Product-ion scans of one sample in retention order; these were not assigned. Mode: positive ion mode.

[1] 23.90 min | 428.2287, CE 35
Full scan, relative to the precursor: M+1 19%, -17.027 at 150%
249.1143:73 410.1792:17 410.9403:100

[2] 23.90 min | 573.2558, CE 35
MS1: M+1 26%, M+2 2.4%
203.1243:35 222.1053:23 231.2576:16 249.2897:100 325.1169:60 410.8776:58 443.8519:19 484.3136:19 528.4732:21 541.5618:19 554.3367:27 555.2810:34 558.3022:19 563.3862:26

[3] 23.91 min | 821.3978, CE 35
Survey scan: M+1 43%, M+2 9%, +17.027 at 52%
616.1534:31 681.6296:22 703.4601:32 709.3747:17 723.4843:30 724.5660:46 738.3935:25 739.3442:18 760.5014:16 779.5897:19 789.0541:100 803.3196:20 809.5223:19 812.9113:22

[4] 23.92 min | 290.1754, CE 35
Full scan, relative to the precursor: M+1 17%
132.0652:15 160.0405:14 176.0685:10 204.2476:14 226.2449:13 228.1915:12 231.1449:14 248.7587:17 254.0953:22 257.8094:11 260.2956:15 262.2766:43 272.2004:100 273.2179:43

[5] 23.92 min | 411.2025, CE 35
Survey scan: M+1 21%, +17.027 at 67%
249.2123:100 267.2122:12 337.3771:11 342.1794:28 351.3593:10 354.0552:8 365.1850:17 367.3051:14 368.8905:7 384.1254:9 393.2007:52 394.2928:8 396.2388:10 402.1759:12

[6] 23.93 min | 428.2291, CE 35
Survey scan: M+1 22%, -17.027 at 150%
249.1934:69 296.2539:6 410.1244:23 410.7677:100

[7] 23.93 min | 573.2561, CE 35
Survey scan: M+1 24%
249.1788:23 369.3456:8 410.0536:9 411.0695:27 449.4153:9 454.4841:16 536.9451:17 540.6461:19 542.0234:15 543.3632:14 544.3529:16 554.1373:24 555.2634:100 563.7039:8

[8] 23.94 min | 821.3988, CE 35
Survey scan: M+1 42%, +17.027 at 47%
657.3050:21 668.4274:56 681.7778:19 703.3513:26 713.4236:22 724.2435:100 724.9545:23 738.5030:17 745.9551:30 777.0735:24 780.4520:59 782.1414:19 788.9680:55 803.2123:38

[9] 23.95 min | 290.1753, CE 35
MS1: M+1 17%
126.1304:18 178.1801:10 189.2315:10 227.8528:8 234.0608:33 243.8201:12 246.0271:17 249.0427:25 263.0222:16 267.0732:12 272.2449:100 273.0229:50 275.0623:13 278.8545:9

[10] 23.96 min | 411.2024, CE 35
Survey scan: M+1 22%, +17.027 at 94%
202.9545:25 231.1846:12 239.1578:15 249.2688:59 312.2559:12 319.3102:11 342.3252:37 343.0215:21 351.3433:13 365.3114:17 368.3474:11 379.1219:22 393.0654:100 396.4756:16

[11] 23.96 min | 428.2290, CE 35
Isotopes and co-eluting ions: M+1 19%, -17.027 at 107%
221.1448:5 231.2509:6 249.1909:54 267.9733:9 291.2586:6 296.2139:46 308.2359:11 323.3277:5 331.9951:7 340.3594:5 368.1666:8 384.2739:14 410.1555:63 410.9317:100

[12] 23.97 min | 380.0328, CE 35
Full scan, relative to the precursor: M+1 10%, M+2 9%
311.9412:100

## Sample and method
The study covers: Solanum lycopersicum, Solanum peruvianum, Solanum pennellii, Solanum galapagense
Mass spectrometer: LTQ-FT (Thermo Fisher Scientific)
Sample: cultivar: LA1777; organism: Solanum habrochaites; tissue: fruit
Study: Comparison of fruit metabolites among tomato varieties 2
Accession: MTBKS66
